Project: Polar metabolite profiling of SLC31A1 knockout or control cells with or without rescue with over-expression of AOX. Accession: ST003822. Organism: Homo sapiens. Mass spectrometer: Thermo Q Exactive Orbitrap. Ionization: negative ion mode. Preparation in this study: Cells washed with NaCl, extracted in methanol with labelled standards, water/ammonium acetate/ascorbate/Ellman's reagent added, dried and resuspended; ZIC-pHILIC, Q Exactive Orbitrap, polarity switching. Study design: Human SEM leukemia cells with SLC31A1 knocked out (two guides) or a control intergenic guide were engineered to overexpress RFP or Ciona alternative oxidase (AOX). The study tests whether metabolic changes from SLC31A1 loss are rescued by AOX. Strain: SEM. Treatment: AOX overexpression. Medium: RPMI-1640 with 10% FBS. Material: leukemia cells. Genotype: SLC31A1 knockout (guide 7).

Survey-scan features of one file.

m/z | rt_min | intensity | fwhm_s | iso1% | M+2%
198.015 | 5.29 | 5.8e6 | 19 | - | -
229.016 | 5.29 | 3.8e6 | 12 | - | -
89.024 | 5.32 | 2.2e7 | 7 | - | -
156.001 | 5.32 | 1.9e6 | 22 | - | -
269.039 | 5.34 | 9.7e6 | 13 | 19 | -
228.013 | 5.34 | 2.7e7 | 22 | - | -
275.013 | 5.34 | 1.8e7 | 16 | 14 | 3
362.994 | 5.34 | 1.4e7 | 16 | 17 | -
272.002 | 5.34 | 8.6e6 | 9 | 16 | -
758.972 | 5.34 | 5.0e6 | 16 | 46 | -
394.756 | 5.34 | 2.5e6 | 3 | - | -
217.021 | 5.34 | 1.8e6 | 12 | - | -
199.023 | 5.34 | 1.8e6 | 7 | - | -
154.997 | 5.34 | 1.8e6 | 10 | - | -
245.015 | 5.37 | 4.0e6 | 10 | - | -
89.024 | 5.39 | 3.0e7 | 4 | - | -
80.965 | 5.42 | 2.8e6 | 22 | - | -
89.024 | 5.47 | 2.8e7 | 6 | 4 | -
123.999 | 5.47 | 4.0e6 | 6 | - | -
94.981 | 5.47 | 2.4e6 | 13 | - | -
398.961 | 5.49 | 2.1e6 | 10 | - | -
257.996 | 5.54 | 5.1e6 | 24 | - | -
153.993 | 5.54 | 3.9e6 | 7 | - | -
177.041 | 5.59 | 3.5e6 | 21 | - | -
258.091 | 5.59 | 2.0e6 | 16 | - | -
257.967 | 5.61 | 5.7e6 | 16 | - | -
94.981 | 5.61 | 2.0e6 | 15 | - | -
106.996 | 5.61 | 2.0e6 | 7 | - | -
395.174 | 5.61 | 1.9e6 | 19 | - | -
123.999 | 5.64 | 3.8e6 | 12 | - | -
153.992 | 5.64 | 2.9e6 | 10 | - | -
154.996 | 5.66 | 1.7e6 | 9 | - | -
99.009 | 5.69 | 3.4e6 | 37 | - | -
395.000 | 5.69 | 2.9e6 | 16 | - | -
258.000 | 5.69 | 2.6e6 | 7 | - | -
135.986 | 5.69 | 1.8e6 | 16 | - | -
398.958 | 5.71 | 2.1e6 | 41 | - | -
139.989 | 5.71 | 7.6e6 | 15 | - | -
394.987 | 5.71 | 3.2e6 | 6 | - | -
137.105 | 5.71 | 1.9e6 | 21 | - | -
